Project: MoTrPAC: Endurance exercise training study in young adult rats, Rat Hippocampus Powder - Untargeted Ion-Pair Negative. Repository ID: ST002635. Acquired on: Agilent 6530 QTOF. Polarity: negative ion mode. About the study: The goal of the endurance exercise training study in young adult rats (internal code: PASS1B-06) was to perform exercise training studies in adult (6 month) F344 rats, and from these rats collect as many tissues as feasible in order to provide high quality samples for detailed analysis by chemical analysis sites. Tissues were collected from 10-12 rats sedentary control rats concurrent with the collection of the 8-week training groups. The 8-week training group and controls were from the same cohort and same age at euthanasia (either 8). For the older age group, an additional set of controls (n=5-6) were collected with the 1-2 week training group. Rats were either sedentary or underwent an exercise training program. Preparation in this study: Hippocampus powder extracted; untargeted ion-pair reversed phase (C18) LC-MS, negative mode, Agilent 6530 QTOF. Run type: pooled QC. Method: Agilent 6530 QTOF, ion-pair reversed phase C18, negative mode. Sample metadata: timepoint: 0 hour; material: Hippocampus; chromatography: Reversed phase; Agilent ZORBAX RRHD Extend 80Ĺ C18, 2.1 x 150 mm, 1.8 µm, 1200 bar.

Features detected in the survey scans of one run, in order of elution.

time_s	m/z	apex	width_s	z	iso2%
96	1126.057	1.2e3	15	-	-
97	704.088	4.6e3	14	-	-
97	1187.079	3.4e3	9	1	-
97	1088.107	2.5e3	14	-	-
97	905.041	2.4e3	16	-	-
97	1193.091	1.4e3	14	-	-
97	781.991	1.3e3	9	-	-
97	1003.008	1.1e3	16	-	-
98	585.051	3.6e3	16	1	-
98	764.024	2.6e3	17	1	-
98	1046.060	2.3e3	12	-	-
98	889.071	1.8e3	16	-	-
98	911.053	1.5e3	15	-	-
98	1052.073	1.3e3	9	-	-
98	1123.960	1.2e3	12	-	-
98	1009.108	1.0e3	15	-	-
98	1086.085	1.0e3	12	-	-
99	460.004	3.9e3	10	-	-
99	239.937	2.8e3	14	-	-
99	1110.089	2.4e3	13	-	-
99	748.052	2.4e3	14	-	-
99	607.033	2.2e3	12	-	-
99	1068.040	2.2e3	10	-	-
99	1030.090	1.8e3	14	1	-
99	1084.011	1.4e3	13	-	-
99	949.003	1.3e3	9	-	-
100	786.003	2.2e3	11	-	-
100	927.022	1.9e3	13	-	-
100	1090.024	1.2e3	17	-	-
100	964.973	1.1e3	9	-	-
100	542.002	1.0e3	10	-	-
101	383.098	1.8e3	19	-	-
101	969.070	1.7e3	17	-	-
102	466.014	1.6e3	20	-	-
102	807.986	1.3e3	10	-	-
102	644.986	1.2e3	13	-	-
102	942.993	1.1e3	17	-	-
102	1112.005	1.1e3	8	-	-
102	629.014	1.1e3	15	-	-
104	243.062	2.2e3	8	-	-
104	770.035	1.1e3	19	-	-
105	145.062	1.0e3	8	-	-
106	117.929	1.4e3	9	-	-
107	148.044	2.7e3	8	-	-
107	491.016	1.4e3	12	-	-
107	559.070	1.2e3	5	-	-
108	230.047	2.3e3	9	-	-
108	111.020	1.6e3	10	-	-
108	570.013	1.0e3	14	-	-
109	319.077	2.6e3	6	-	-
109	477.064	1.4e3	8	-	-
109	563.997	1.2e3	9	-	-
109	659.044	1.0e3	6	-	-
110	470.038	1.6e3	13	-	-
110	375.135	1.2e3	6	-	-
110	388.038	1.1e3	9	-	-
110	132.923	1.0e3	9	-	-
110	481.988	1.0e3	25	-	-
111	233.021	1.2e3	7	-	-
111	488.011	1.1e3	11	-	-
112	556.969	1.1e3	8	-	-
113	141.017	2.8e3	11	-	-
113	130.945	2.1e3	11	-	-
113	143.992	1.3e3	7	-	-
114	216.854	1.6e3	40	-	-
114	538.998	1.4e3	10	-	-
116	474.969	1.1e3	24	-	-
117	620.998	1.3e3	15	-	-
117	374.992	1.3e3	18	-	-
118	1079.948	1.1e3	19	-	-
119	490.962	1.2e3	12	-	-
119	456.998	1.2e3	15	-	-
120	234.959	2.3e3	10	-	-
120	638.975	1.7e3	21	-	-
120	545.014	1.3e3	9	-	-
120	220.009	1.3e3	10	-	-
120	381.009	1.1e3	11	-	-
121	479.008	1.9e3	10	-	-
121	560.999	1.6e3	12	-	-
121	574.960	1.5e3	9	-	-
121	451.042	1.5e3	9	-	-
121	496.975	1.2e3	11	-	-
121	414.977	1.2e3	11	-	-
121	643.002	1.1e3	12	-	-
122	293.052	2.1e3	8	-	-
122	1038.933	1.9e3	40	1	-
122	572.966	1.8e3	8	-	-
123	463.013	2.0e3	14	-	-
123	556.973	1.8e3	20	-	-
123	644.984	1.1e3	15	-	-
124	135.032	4.5e3	14	-	-
124	397.006	2.6e3	11	-	-
124	562.990	1.1e3	10	-	-
124	654.963	1.1e3	10	-	-
125	321.019	1.3e3	10	-	-
126	480.985	1.5e3	27	-	-
127	442.041	1.1e3	11	-	-
130	180.067	3.0e3	9	-	-
130	580.165	1.4e3	6	-	-
130	124.008	1.3e3	23	-	-
130	513.112	1.1e3	10	-	-
131	333.143	2.0e3	7	-	-
131	568.224	1.7e3	7	-	-
131	530.181	1.6e3	6	-	-
131	152.029	1.3e3	13	-	-
131	383.125	1.2e3	5	-	-
131	540.111	1.1e3	6	-	-
131	497.148	1.1e3	6	-	-
131	415.148	1.1e3	9	-	-
131	215.065	1.1e3	20	-	-
131	633.277	1.0e3	4	-	-
132	486.221	2.1e3	6	-	-
132	409.130	1.8e3	7	-	-
132	536.210	1.2e3	6	-	-
133	480.202	2.2e3	8	-	-
133	562.207	1.9e3	8	-	-
133	250.953	1.8e3	6	-	-
133	132.924	1.4e3	28	-	-
133	612.193	1.4e3	8	-	-
133	573.133	1.2e3	8	-	-
134	325.042	1.2e3	11	-	-
134	376.098	1.1e3	30	-	-
135	236.003	1.7e3	8	-	-
135	634.065	1.1e3	8	-	-
137	534.086	1.7e3	17	-	-
137	463.012	1.2e3	8	-	-
137	540.099	1.1e3	10	-	-
137	610.071	1.1e3	11	-	-
138	552.059	1.5e3	31	-	-
138	710.046	1.5e3	9	-	-
139	470.055	1.6e3	24	-	-
139	770.185	1.2e3	11	-	-
140	478.142	3.6e3	14	1	-
140	441.154	3.1e3	14	-	-
140	424.137	2.7e3	9	-	-
140	459.124	1.9e3	20	-	-
140	623.133	1.9e3	20	-	-
140	572.102	1.7e3	19	-	-
140	599.142	1.6e3	21	-	-
140	370.080	1.6e3	21	-	-
140	701.102	1.5e3	16	-	-
140	490.098	1.4e3	13	-	-
140	611.177	1.2e3	20	-	-
140	729.188	1.1e3	9	-	-
140	325.985	1.1e3	11	-	-
140	543.124	1.1e3	16	-	-
141	289.184	3.0e3	8	-	-
141	529.176	2.3e3	18	-	-
141	432.073	1.9e3	10	-	-
141	708.311	1.5e3	7	-	-
141	699.118	1.5e3	21	-	-
141	588.209	1.4e3	7	-	-
141	725.177	1.4e3	11	-	-
141	776.204	1.3e3	15	-	-
141	539.130	1.1e3	14	-	-
141	771.296	1.0e3	7	-	-
142	430.222	4.5e3	8	1	-
142	561.171	4.2e3	9	1	56
142	359.150	3.3e3	10	-	-
142	665.301	2.8e3	7	-	-
142	594.230	2.7e3	8	-	-
142	430.076	2.7e3	12	-	-
142	555.235	2.5e3	9	-	-
142	583.299	2.4e3	7	-	-
142	595.338	2.3e3	7	-	-
142	564.181	2.3e3	8	-	-
142	130.088	2.2e3	10	-	-
142	442.262	1.7e3	9	-	-
142	536.219	1.7e3	5	-	-
142	796.251	1.6e3	7	-	-
142	601.270	1.6e3	6	-	-
142	618.222	1.6e3	7	-	-
142	617.110	1.5e3	19	-	-
142	720.266	1.5e3	9	-	-
142	722.264	1.4e3	7	-	-
142	665.158	1.3e3	8	-	-
142	689.296	1.3e3	6	-	-
142	417.065	1.3e3	10	-	-
142	765.276	1.2e3	6	-	-
142	570.144	1.2e3	7	-	-
142	682.252	1.2e3	18	-	-
142	867.322	1.2e3	5	-	-
142	517.138	1.1e3	14	-	-
142	423.082	1.1e3	4	-	-
142	693.183	1.1e3	6	-	-
143	625.201	4.7e3	12	-	-
143	512.226	3.7e3	7	-	-
143	589.318	3.5e3	6	-	-
143	130.945	3.2e3	22	-	-
143	643.174	3.2e3	10	1	45
143	714.247	3.1e3	8	1	51
143	402.159	3.1e3	11	-	-
143	567.190	2.5e3	9	-	-
143	600.249	2.2e3	12	-	-
143	683.275	2.2e3	6	-	-
143	612.202	2.2e3	8	-	-
143	530.199	2.1e3	8	-	-
143	448.195	2.1e3	6	-	-
143	212.091	2.1e3	20	-	-
143	647.182	2.0e3	10	1	-
